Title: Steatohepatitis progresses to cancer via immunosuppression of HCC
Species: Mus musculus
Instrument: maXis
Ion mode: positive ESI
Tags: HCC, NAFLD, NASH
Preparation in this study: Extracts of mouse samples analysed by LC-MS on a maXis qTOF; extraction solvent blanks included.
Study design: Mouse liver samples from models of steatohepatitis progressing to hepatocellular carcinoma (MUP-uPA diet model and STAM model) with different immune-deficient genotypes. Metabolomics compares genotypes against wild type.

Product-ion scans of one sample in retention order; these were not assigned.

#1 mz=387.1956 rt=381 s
145.1013	0.232
175.0151	0.226
215.1813	0.203
309.2602	1.000
331.1348	0.362
337.2538	0.256
355.2640	0.540
371.2603	0.261
373.2790	0.407
387.1963	0.325

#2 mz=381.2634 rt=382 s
93.0708	0.039
111.1239	0.061
135.1184	0.052
179.1033	0.040
181.1158	0.046
273.1641	0.054
337.2494	0.042
379.2455	0.204
379.2912	0.055
381.2624	1.000

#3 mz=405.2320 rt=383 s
147.1172	0.213
277.2201	0.766
309.2565	0.205
337.2546	0.243
355.2604	0.413
359.1903	1.000
373.2734	0.580
389.2692	0.224
391.2820	0.924
403.2500	0.205

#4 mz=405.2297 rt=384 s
149.1358	0.313
277.2186	0.612
309.2609	0.540
355.2626	0.718
359.1877	0.798
373.2749	0.586
387.1868	0.344
389.2689	0.390
391.2873	1.000
403.2480	0.341

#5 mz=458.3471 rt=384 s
85.0276	0.079
95.0134	0.050
247.1748	0.049
251.2409	0.060
282.2843	0.058
315.2561	0.068
414.2711	0.051
447.2354	0.062
456.2688	0.068
458.3495	1.000

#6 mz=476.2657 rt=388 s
107.0833	0.089
119.0851	1.000
120.0940	0.101
135.0807	0.175
281.1403	0.165
295.1205	0.078
415.2126	0.490
416.2175	0.184
473.2975	0.080
476.2666	0.467

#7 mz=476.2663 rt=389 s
119.0856	1.000
129.0565	0.128
135.0812	0.462
147.0654	0.158
193.1225	0.110
281.1460	0.125
415.2117	0.730
416.2141	0.233
461.2359	0.167
476.2665	0.514

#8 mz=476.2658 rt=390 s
107.0871	0.126
119.0858	1.000
129.0578	0.112
135.0814	0.307
145.0594	0.138
281.1469	0.163
415.2112	0.817
416.2138	0.126
459.3110	0.112
476.2662	0.441

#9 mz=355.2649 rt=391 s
131.0902	0.100
137.0985	0.087
159.1177	0.082
163.1511	0.125
213.1636	0.093
245.1553	0.138
273.1862	0.089
289.2183	0.141
353.2334	0.120
355.2642	1.000

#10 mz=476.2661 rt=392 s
119.0627	0.124
119.0859	0.885
135.0822	0.293
281.1385	0.215
337.2399	0.115
415.2168	1.000
416.2113	0.184
462.3538	0.142
473.2616	0.117
476.2617	0.377

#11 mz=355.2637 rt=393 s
105.0704	0.157
123.0781	0.147
145.0970	0.141
151.1125	0.131
161.1338	0.200
171.1219	0.229
257.1936	0.136
261.1875	0.245
291.1940	0.152
355.2661	1.000

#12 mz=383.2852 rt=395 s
123.1172	0.059
130.0853	0.058
187.1479	0.057
267.1872	0.063
301.2434	0.059
329.2543	0.074
361.6774	0.073
381.2132	0.058
381.2664	0.188
383.2802	1.000

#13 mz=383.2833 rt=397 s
121.1032	0.047
155.1079	0.061
173.1332	0.069
183.1439	0.054
201.1749	0.054
227.1757	0.059
255.2176	0.110
365.2668	0.174
381.2423	0.150
383.2807	1.000

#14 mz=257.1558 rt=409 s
95.0843	0.109
107.0850	0.164
150.0634	0.113
184.0954	0.182
216.1290	0.105
225.1333	0.703
234.1388	1.000
237.1403	0.181
243.1452	0.264
246.1487	0.771

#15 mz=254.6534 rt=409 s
83.0850	0.164
161.0732	0.122
178.0952	0.156
190.0958	0.124
197.1084	0.130
216.1271	0.293
225.1349	1.000
233.1343	0.158
234.1380	0.777
246.1461	0.164

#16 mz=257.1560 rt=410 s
109.1020	0.196
178.0965	0.209
184.0956	0.258
216.1281	0.213
225.1342	0.662
234.1395	1.000
237.1476	0.255
243.1462	0.223
246.1492	0.566
255.1528	0.233

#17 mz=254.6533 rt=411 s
177.0878	0.231
197.1128	0.215
216.1267	0.270
225.1326	0.873
233.1312	0.146
234.1411	1.000
235.0848	0.151
237.1433	0.251
243.1499	0.444
246.1520	0.435

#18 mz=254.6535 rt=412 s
81.0700	0.098
107.0859	0.098
109.1005	0.209
178.0926	0.109
225.1353	0.804
231.1009	0.122
233.1337	0.189
234.1398	1.000
243.1438	0.172
246.1520	0.120

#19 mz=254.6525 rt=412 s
95.0862	0.162
170.0796	0.179
177.0837	0.112
207.1249	0.167
216.1342	0.115
225.1339	0.550
233.1283	0.304
234.1422	1.000
243.1437	0.133
246.1524	0.171

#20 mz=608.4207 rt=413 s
285.2442	0.142
357.2812	0.994
358.2838	0.319
413.2368	0.326
431.2484	0.483
447.2445	0.198
449.2582	0.510
450.2596	0.146
467.2700	0.343
608.4220	1.000

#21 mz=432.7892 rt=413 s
149.1357	0.265
357.2778	1.000
395.2254	0.285
403.2753	0.250
412.2737	0.923
412.7817	0.518
413.2420	0.656
421.2789	0.833
421.7805	0.484
431.2425	0.771

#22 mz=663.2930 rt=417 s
155.0124	0.142
229.0480	0.048
234.9784	0.066
247.0601	0.089
337.2768	1.000
338.2797	0.235
339.2885	0.050
361.2774	0.098
645.2839	0.144
663.2892	0.184

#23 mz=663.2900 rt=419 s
155.0118	0.180
229.0505	0.059
247.0594	0.106
337.2754	1.000
338.2777	0.267
401.0626	0.047
473.2731	0.048
645.2789	0.136
646.2776	0.039
663.2863	0.200

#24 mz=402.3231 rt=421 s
128.0722	0.067
133.0642	0.091
282.2802	0.140
300.2937	0.163
301.2552	0.059
301.2995	0.051
306.2926	0.058
307.2712	0.053
366.3064	0.076
402.3252	1.000

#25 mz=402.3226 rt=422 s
133.0614	0.154
146.0813	0.122
155.0126	0.058
261.2196	0.074
282.2818	0.083
300.2909	0.249
307.2663	0.218
324.2892	0.090
383.2980	0.059
402.3224	1.000

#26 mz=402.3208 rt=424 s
133.0736	0.094
146.0759	0.092
149.1303	0.128
163.1152	0.108
189.1296	0.088
199.1552	0.096
300.2910	0.114
383.2996	0.218
384.3058	0.088
402.3257	1.000

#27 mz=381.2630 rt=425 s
116.0433	0.074
333.2381	0.058
339.2028	0.121
360.1903	0.056
361.2439	0.052
363.1979	0.052
363.3084	0.083
379.2478	0.229
379.3333	0.053
381.2643	1.000

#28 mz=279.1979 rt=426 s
83.0832	0.346
119.0843	0.454
151.1125	0.346
163.1131	0.692
177.1299	0.323
184.0744	0.338
240.1028	1.000
264.2728	0.385
277.2182	0.315
279.1965	0.308

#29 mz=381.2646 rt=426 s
85.0298	0.081
145.0992	0.057
187.1525	0.055
333.1505	0.057
339.1920	0.075
363.2327	0.062
363.2671	0.058
379.2493	0.238
379.2972	0.068
381.2620	1.000

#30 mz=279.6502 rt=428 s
81.0683	0.510
95.0856	0.288
104.1126	0.293
125.0021	0.727
166.0661	0.247
167.0480	0.384
184.0745	1.000
198.9748	0.394
240.1030	0.899
241.1085	0.414

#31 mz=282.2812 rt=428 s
107.0829	0.052
109.1040	0.060
121.0995	0.058
184.0757	0.082
252.2745	0.143
253.1476	0.047
262.2620	0.052
264.2701	0.089
280.1509	0.049
282.2803	1.000

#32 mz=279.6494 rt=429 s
86.0953	0.247
104.1073	0.556
124.9997	0.677
154.9454	0.313
167.0419	0.278
181.0235	0.399
184.0760	1.000
228.9786	0.268
240.1042	0.642
241.1093	0.258

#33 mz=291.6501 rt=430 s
81.0709	0.269
86.0978	0.206
104.1090	0.241
112.9938	0.178
162.9500	0.352
180.9597	0.316
181.0286	0.233
184.0763	1.000
216.9798	0.241
240.1018	0.980

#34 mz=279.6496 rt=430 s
81.0708	0.525
124.9976	0.687
127.1149	0.424
163.1156	0.475
181.0220	0.491
184.0736	0.627
220.1760	0.373
240.0967	1.000
244.0269	0.771
262.0190	0.365

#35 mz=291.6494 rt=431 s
104.1030	0.238
121.0999	0.188
124.9984	0.267
133.1043	0.195
151.1155	0.245
162.9484	0.271
180.9566	0.195
184.0762	1.000
240.1020	0.704
277.9394	0.173

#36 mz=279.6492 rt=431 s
92.0569	0.630
112.0898	0.611
125.0006	0.889
142.8294	0.630
175.1009	0.852
181.0290	0.630
240.1080	1.000
241.1141	0.815
250.1144	0.630
271.1492	0.630

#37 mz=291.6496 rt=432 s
86.0960	0.563
104.1073	0.586
118.9229	0.598
133.1040	0.551
136.9325	0.506
151.1093	0.621
166.0664	0.540
184.0831	1.000
231.1231	0.540
240.0985	0.758

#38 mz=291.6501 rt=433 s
104.1069	0.692
136.9314	0.350
181.0200	0.358
184.0748	1.000
198.9682	0.383
215.0651	0.450
216.9798	0.508
240.0970	0.583
261.1395	0.433
270.1445	0.408

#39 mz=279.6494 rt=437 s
86.0987	0.211
104.1072	0.184
112.9916	0.249
125.0018	0.271
131.0005	0.225
136.9298	0.309
172.9541	0.233
180.9605	0.184
184.0778	1.000
240.1024	0.398

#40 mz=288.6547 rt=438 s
86.0960	0.606
112.9904	1.000
130.9977	0.545
136.9338	0.758
159.1165	0.505
162.9531	0.535
180.9602	0.758
184.0753	0.515
240.1148	0.556
256.0008	0.556

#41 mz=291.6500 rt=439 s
104.1103	0.483
112.9929	0.213
154.9413	0.330
167.0454	0.283
172.9544	0.323
184.0756	1.000
198.9677	0.300
210.9686	0.183
216.9803	0.190
240.1042	0.250

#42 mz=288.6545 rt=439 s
123.0830	0.294
155.0426	0.302
172.9526	0.412
180.7865	0.360
184.0741	1.000
198.9736	0.382
210.9738	0.368
217.9970	0.368
240.0057	0.441
240.1012	0.412

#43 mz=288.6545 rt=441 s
95.0873	0.360
113.0598	0.298
184.0737	0.763
199.1585	0.324
201.0752	0.342
228.9816	0.351
240.1005	1.000
249.1577	0.342
253.0791	0.333
276.1495	0.351

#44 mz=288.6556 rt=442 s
81.0687	0.350
95.0833	0.301
154.9411	0.581
184.0762	1.000
216.9819	0.490
240.1010	0.734
255.8261	0.399
256.0079	0.287
276.0536	0.308
277.1514	0.623

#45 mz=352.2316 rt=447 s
106.0649	1.000
122.0582	0.114
152.1169	0.121
193.0562	0.135
264.2681	0.114
274.2237	0.114
301.2180	0.248
318.2425	0.983
324.1414	0.114
352.2274	0.776

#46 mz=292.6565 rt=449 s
86.0961	0.697
118.9213	0.742
136.9317	0.629
184.0751	1.000
186.9740	0.371
206.1529	0.371
222.0309	0.393
240.0992	0.775
248.1917	0.427
275.1261	0.393

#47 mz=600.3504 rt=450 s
122.0611	0.419
152.0733	0.350
188.0941	0.681
206.1049	0.211
220.0382	0.299
516.3091	0.904
517.3109	0.249
564.3270	0.489
582.3380	0.256
600.3510	1.000

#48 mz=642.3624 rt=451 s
152.0711	0.146
188.0913	0.181
313.2744	0.404
314.2787	0.175
339.2907	0.819
340.2955	0.145
558.3246	0.248
606.3361	0.163
624.3498	0.245
642.3611	1.000

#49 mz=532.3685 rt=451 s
81.0707	0.049
184.0738	0.140
201.0717	0.220
260.1206	0.074
389.3049	0.034
471.2451	0.041
529.3129	0.052
529.3549	0.056
530.3688	0.039
532.3675	1.000

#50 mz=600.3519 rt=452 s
122.0618	0.383
152.0699	0.227
188.0937	0.536
220.0410	0.377
276.0656	0.241
339.2929	0.727
516.3112	0.953
517.3107	0.255
564.3328	0.366
600.3499	1.000

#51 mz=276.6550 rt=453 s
86.0916	0.940
129.0680	0.758
134.0242	0.788
136.9335	0.848
149.1328	1.000
162.9458	0.788
198.9723	0.848
203.0902	0.788
256.0309	0.909
268.1526	0.788

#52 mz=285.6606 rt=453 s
104.1084	0.361
118.9213	0.568
180.9635	0.172
184.0742	1.000
192.9641	0.211
228.9806	0.225
258.0464	0.181
266.2903	0.273
276.8750	0.176
277.1579	0.806

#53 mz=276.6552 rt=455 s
85.0219	0.308
95.0813	0.363
124.9964	0.286
127.0674	0.396
180.9046	0.330
180.9630	0.396
184.0766	1.000
233.1316	0.330
264.1484	0.308
268.1579	0.406

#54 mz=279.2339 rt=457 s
81.0675	0.215
93.0708	0.235
95.0851	0.476
123.0873	0.152
159.1170	0.158
184.0789	0.163
195.1401	0.189
240.1006	0.473
273.0200	0.152
279.2321	1.000

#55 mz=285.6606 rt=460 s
112.9916	0.414
130.9972	0.433
136.9305	0.471
184.0755	1.000
228.9779	0.510
241.1077	0.442
268.1496	0.490
268.3062	0.760
270.9811	0.442
277.1596	0.692

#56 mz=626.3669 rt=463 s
122.0620	0.337
152.0719	0.175
188.0948	0.506
220.0375	0.264
276.0647	0.244
542.3262	1.000
543.3296	0.156
590.3492	0.424
608.3600	0.190
626.3667	0.886

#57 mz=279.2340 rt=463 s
95.0857	0.560
118.9233	0.424
154.9449	0.332
184.0763	0.495
191.1471	0.283
195.1364	0.359
210.1574	0.408
216.9791	0.342
240.1071	0.467
279.2319	1.000

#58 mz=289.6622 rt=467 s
104.1078	0.953
157.0606	0.635
162.9017	0.470
184.0809	0.671
211.9034	0.447
214.9420	0.682
240.0977	0.835
256.0047	1.000
277.1118	0.470
288.1453	0.482

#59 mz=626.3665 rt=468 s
122.0618	0.188
188.0939	0.400
286.0683	0.202
292.3039	0.212
542.3226	0.623
543.3282	0.188
572.3337	0.137
590.3354	0.196
608.3524	0.234
626.3705	1.000

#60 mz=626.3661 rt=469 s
122.0612	0.234
140.0701	0.184
152.0691	0.184
188.0956	0.329
220.0400	0.213
276.0699	0.151
286.0720	0.434
542.3281	0.595
590.3453	0.289
626.3599	1.000

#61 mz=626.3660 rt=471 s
188.0945	0.587
220.0393	0.340
286.0710	0.398
534.3281	0.237
542.3258	0.727
572.3341	0.189
590.3428	0.370
608.3447	0.181
624.4381	0.286
626.3646	1.000

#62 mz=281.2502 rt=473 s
97.1007	0.625
104.1070	0.875
112.9912	0.551
118.9209	1.000
180.9601	0.588
184.0763	0.875
192.9596	0.640
198.9708	0.507
263.2387	0.993
271.1302	0.728

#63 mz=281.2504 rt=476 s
104.1089	0.617
118.9235	0.428
136.9326	0.433
154.9455	0.453
161.1305	0.463
184.0762	1.000
245.2255	0.572
246.2334	0.478
263.2384	0.721
271.1311	0.463

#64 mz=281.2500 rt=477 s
97.0999	0.953
109.1009	0.660
136.9324	0.481
198.9695	0.679
221.2309	0.500
225.1842	0.566
245.2263	0.981
263.2350	1.000
264.2428	0.566
271.1313	0.773

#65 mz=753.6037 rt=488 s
149.1321	0.095
184.0737	0.432
341.2874	0.126
359.2960	1.000
360.2964	0.213
361.2762	0.119
362.2767	0.101
611.5431	0.165
750.5539	0.177
751.5350	0.104

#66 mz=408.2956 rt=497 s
81.0706	0.464
95.0832	0.272
121.1011	0.310
123.1174	0.574
136.0445	1.000
137.1307	0.420
149.1317	0.520
163.1502	0.237
205.1970	0.261
273.2550	0.197

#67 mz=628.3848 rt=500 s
122.0607	0.512
152.0721	0.278
188.0944	0.809
220.0386	0.213
276.0631	0.321
544.3408	0.966
545.3445	0.289
592.3594	0.308
610.3775	0.345
628.3842	1.000

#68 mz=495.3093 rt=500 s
95.0858	0.155
98.9847	0.232
104.1080	0.285
155.0116	1.000
173.0220	0.323
184.0771	0.378
229.0490	0.615
327.2933	0.248
331.2787	0.117
495.3102	0.732

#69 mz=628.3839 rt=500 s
122.0615	0.184
152.0711	0.140
188.0937	0.339
220.0393	0.137
544.3431	0.749
545.3430	0.201
592.3602	0.454
593.3695	0.125
610.3720	0.191
628.3842	1.000

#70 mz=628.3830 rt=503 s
122.0602	0.281
152.0714	0.230
188.0939	0.506
220.0385	0.253
276.0632	0.197
544.3398	0.813
545.3474	0.246
592.3662	0.501
610.3747	0.225
628.3815	1.000

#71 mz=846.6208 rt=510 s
104.1072	0.079
146.9837	0.029
341.3082	0.052
487.2809	0.335
488.2847	0.090
546.3550	1.000
547.3578	0.278
548.3626	0.041

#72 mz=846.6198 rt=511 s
104.1074	0.097
146.9825	0.043
341.3081	0.056
487.2808	0.375
488.2827	0.098
546.3545	1.000
547.3568	0.245
548.3599	0.055

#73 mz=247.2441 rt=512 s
83.0847	0.066
94.0741	0.078
109.1000	0.089
121.0974	0.059
124.0886	0.064
135.1174	0.078
146.0934	0.075
193.0350	0.064
222.0745	0.066
247.2466	1.000

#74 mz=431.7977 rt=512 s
134.0280	0.096
166.0577	0.112
184.0779	0.128
320.2947	0.086
321.2162	0.099
339.2231	0.110
340.2251	0.113
366.3012	0.177
429.3195	0.156
431.7976	1.000

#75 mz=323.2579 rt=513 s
85.1014	0.234
106.0645	0.347
139.1116	0.234
177.1692	0.295
247.2463	0.546
265.2523	0.314
283.2647	1.000
284.2703	0.260
299.6751	0.291
323.2546	0.531

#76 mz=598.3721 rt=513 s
158.0824	0.051
167.1446	0.050
184.0752	0.046
195.1774	0.044
247.2420	0.086
265.2562	0.212
283.2652	1.000
284.2694	0.110
544.3441	0.084
598.3706	0.083

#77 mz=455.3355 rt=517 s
115.0376	0.046
234.8071	0.014
303.6687	0.020
307.2900	0.020
419.2956	0.015
452.2837	0.025
452.3247	0.014
452.3691	0.110
453.3770	0.078
455.3375	1.000

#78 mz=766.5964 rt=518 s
155.0117	0.025
184.0754	0.042
294.3185	0.227
295.3219	0.051
312.3297	0.068
448.3202	0.038
466.3301	1.000
467.2884	0.025
467.3341	0.283
468.3425	0.088

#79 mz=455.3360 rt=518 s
99.0845	0.030
115.0367	0.023
155.0139	0.022
298.2553	0.020
305.6658	0.019
452.3737	0.128
453.2751	0.044
453.3285	0.028
453.3780	0.093
455.3354	1.000

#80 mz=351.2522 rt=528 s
184.0761	0.037
188.7911	0.044
295.1959	0.032
298.2018	0.057
312.1865	0.033
332.2859	0.033
333.2354	0.063
349.2483	0.079
349.2733	0.052
351.2513	1.000

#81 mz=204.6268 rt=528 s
81.0700	0.125
83.0864	0.111
95.0867	0.118
121.1000	0.109
123.1182	0.097
130.9995	0.194
149.0137	0.573
167.0243	0.437
193.1190	1.000
202.1239	0.231

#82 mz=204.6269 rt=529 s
81.0684	0.134
107.0884	0.116
121.1016	0.172
125.1343	0.091
131.0007	0.359
135.1177	0.106
149.0142	0.463
167.0204	0.220
185.1271	0.086
193.1176	1.000

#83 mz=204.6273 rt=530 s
79.0541	0.094
81.0709	0.089
131.0030	0.446
137.1374	0.147
149.0138	0.529
167.0241	0.305
184.1157	0.183
193.1193	1.000
195.1210	0.097
202.1248	0.141

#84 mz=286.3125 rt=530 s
83.0848	0.093
85.0639	0.068
85.1028	0.140
117.0801	0.095
167.1456	0.089
177.1464	0.076
229.1033	0.099
243.0983	0.072
276.3250	0.063
286.3116	1.000

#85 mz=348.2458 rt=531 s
86.1022	0.068
121.1036	0.076
123.1164	0.137
237.2207	0.185
238.2324	0.069
311.1917	0.194
329.1972	0.222
329.2650	0.082
346.2599	0.125
348.2418	1.000

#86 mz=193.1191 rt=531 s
93.0699	0.296
95.0842	0.366
128.9632	0.563
131.0063	0.549
133.0869	0.493
135.0431	0.394
140.0026	0.465
149.0103	0.366
167.0245	1.000
172.0292	0.324

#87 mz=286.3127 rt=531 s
89.0561	0.064
97.1025	0.079
142.0824	0.060
165.1668	0.051
185.0844	0.051
203.1769	0.062
230.1341	0.068
253.1282	0.053
266.1594	0.068
286.3128	1.000

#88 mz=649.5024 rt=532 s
121.0987	0.037
155.0114	0.081
321.2101	0.081
321.2428	1.000
322.2441	0.296
323.2740	0.038
351.2569	0.157
646.4361	0.051
647.4528	0.074
647.4935	0.077

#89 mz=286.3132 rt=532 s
85.1020	0.046
173.0397	0.052
199.0567	0.040
207.9091	0.048
257.2605	0.040
259.1856	0.054
260.2076	0.046
268.2966	0.068
284.3407	0.056
286.3126	1.000

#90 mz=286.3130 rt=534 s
83.0831	0.088
85.0991	0.091
172.9503	0.097
213.1917	0.094
229.9888	0.101
231.1863	0.167
257.2499	0.107
259.2034	0.094
276.1422	0.123
286.3145	1.000

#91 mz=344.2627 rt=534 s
83.0855	0.145
149.0146	0.214
184.0767	0.174
237.2287	0.207
240.2703	0.290
264.2689	0.156
275.2113	0.177
326.2861	0.167
329.2710	0.174
344.2611	1.000

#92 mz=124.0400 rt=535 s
123.0540	0.027
123.0929	0.023
124.0396	1.000
124.0861	0.300

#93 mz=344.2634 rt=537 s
184.9786	0.171
240.2723	0.248
251.1064	0.135
270.3289	0.216
276.1763	0.153
312.6823	0.135
327.2437	0.198
342.2820	0.288
342.3871	0.153
344.2638	1.000

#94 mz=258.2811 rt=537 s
83.0847	0.101
129.0414	0.083
149.1351	0.112
153.1369	0.134
199.1074	0.148
200.9843	0.079
216.0878	0.094
231.1162	0.072
252.1623	0.076
258.2816	1.000

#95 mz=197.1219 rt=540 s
79.0512	0.171
81.0704	0.359
95.0850	0.510
96.0903	0.131
109.1047	0.404
131.0035	1.000
149.0119	0.947
167.0240	0.486
178.0618	0.131
197.1237	0.135

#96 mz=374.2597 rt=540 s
131.0027	0.198
149.0137	0.202
167.0243	0.152
206.1268	0.119
243.1469	0.124
245.2284	0.114
263.2379	0.303
319.1896	0.102
337.2083	0.377
374.2590	1.000

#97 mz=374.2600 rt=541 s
81.0691	0.076
112.0275	0.101
131.0018	0.120
149.0128	0.138
223.0527	0.070
243.1449	0.094
263.2396	0.287
337.2085	0.247
337.2740	0.098
374.2603	1.000

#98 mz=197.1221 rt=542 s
79.0524	0.199
81.0704	0.260
95.0875	0.188
97.1011	0.226
100.9911	0.205
131.0039	0.572
149.0142	1.000
161.1316	0.178
167.0226	0.384
197.1243	0.312

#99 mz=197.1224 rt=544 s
81.0697	0.131
83.0885	0.128
100.9932	0.138
105.0700	0.197
131.0017	0.557
137.1313	0.118
149.0118	0.533
149.1340	0.214
167.0259	1.000
168.0259	0.135

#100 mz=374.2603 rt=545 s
131.0028	0.100
149.0143	0.142
243.1433	0.080
245.2280	0.112
263.2374	0.322
319.1970	0.086
337.2086	0.280
337.2774	0.134
355.2879	0.076
374.2599	1.000

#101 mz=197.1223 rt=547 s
99.9814	0.114
109.1012	0.138
112.9921	0.131
121.1009	0.128
131.0031	0.698
136.1189	0.198
149.0123	1.000
153.0017	0.121
167.0244	0.376
197.1245	0.232

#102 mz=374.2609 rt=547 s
81.0689	0.064
149.0152	0.070
245.2292	0.115
263.2409	0.315
264.2405	0.072
319.1988	0.060
337.2068	0.244
337.2776	0.075
355.2787	0.059
374.2608	1.000

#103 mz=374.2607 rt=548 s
95.0860	0.122
131.0031	0.110
149.0132	0.100
245.2273	0.195
263.2385	0.425
264.2424	0.124
337.2100	0.323
337.2762	0.129
355.2148	0.095
374.2614	1.000

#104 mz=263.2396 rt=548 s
79.0528	0.081
81.0697	0.203
83.0874	0.068
110.1071	0.110
133.1031	0.135
165.1665	0.077
189.1611	0.090
243.1538	0.076
245.2287	0.324
263.2418	1.000

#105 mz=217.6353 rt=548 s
95.0851	0.137
109.1006	0.070
111.1204	0.056
123.1169	0.057
131.0024	0.408
149.0144	0.452
167.0257	0.199
197.1219	0.923
198.1238	0.112
206.1280	1.000

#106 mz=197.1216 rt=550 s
81.0671	0.210
91.0504	0.257
121.1010	0.130
128.1162	0.098
131.0048	0.606
132.0048	0.112
149.0145	1.000
163.1497	0.115
167.0262	0.325
197.1230	0.577

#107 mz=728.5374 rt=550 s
184.0751	0.034
337.2063	0.087
374.2599	0.393
374.7619	0.188
375.2635	0.043
377.2679	1.000
378.2710	0.169
551.3987	0.236
551.8995	0.207
552.4003	0.053

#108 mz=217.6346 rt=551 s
81.0695	0.103
95.0870	0.096
123.1180	0.113
131.0032	0.324
149.0129	0.454
167.0230	0.182
197.1230	0.954
206.1263	1.000
207.1287	0.067
215.1327	0.088

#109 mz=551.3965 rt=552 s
184.0754	0.180
197.1212	0.076
206.1268	0.090
319.1972	0.071
337.2075	0.240
338.2110	0.055
374.2603	1.000
374.7608	0.385
375.2636	0.107
551.3966	0.117

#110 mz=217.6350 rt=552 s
81.0676	0.146
95.0874	0.210
100.9909	0.141
131.0028	0.707
135.1185	0.174
147.1176	0.135
149.0138	0.773
167.0244	0.522
197.1204	0.635
206.1289	1.000

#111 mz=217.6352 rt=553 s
81.0723	0.110
93.0702	0.116
123.1193	0.077
131.0012	0.264
133.1016	0.127
149.0141	0.532
167.0250	0.231
197.1216	0.669
206.1274	1.000
207.1273	0.104

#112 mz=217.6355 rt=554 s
93.0715	0.097
95.0860	0.157
105.0686	0.078
109.1003	0.102
131.0047	0.335
133.1029	0.172
149.0152	0.461
167.0262	0.289
197.1238	0.617
206.1268	1.000

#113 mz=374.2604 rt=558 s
81.0697	0.079
95.0861	0.081
197.1227	0.112
245.2287	0.165
246.2289	0.064
263.2378	0.315
264.2462	0.081
337.2054	0.222
337.2767	0.111
374.2610	1.000

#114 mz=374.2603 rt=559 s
81.0706	0.041
95.0858	0.042
149.0118	0.060
245.2308	0.084
263.2398	0.207
264.2402	0.043
319.1958	0.042
337.2080	0.175
337.2701	0.042
374.2616	1.000

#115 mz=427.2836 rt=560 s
85.0291	0.040
121.1064	0.028
127.0173	0.050
185.0738	0.029
337.2078	0.050
374.2602	0.121
425.2319	0.030
425.2664	0.032
425.2968	0.029
427.2850	1.000

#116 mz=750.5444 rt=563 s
184.0753	0.612
203.1815	0.172
361.2770	0.593
390.2783	0.343
609.5196	0.365
611.5406	0.400
612.5348	0.213
747.4791	0.172
748.5340	0.185
750.5353	1.000

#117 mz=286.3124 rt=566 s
85.1023	0.132
95.0854	0.034
109.1037	0.033
111.1181	0.036
123.0430	0.039
214.9415	0.042
229.1147	0.082
239.0891	0.034
268.2996	0.051
286.3140	1.000

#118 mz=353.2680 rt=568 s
114.0244	0.033
184.0720	0.067
245.2410	0.034
275.2771	0.033
279.1961	0.034
281.1472	0.032
312.2398	0.042
331.2160	0.039
351.2656	0.125
353.2693	1.000
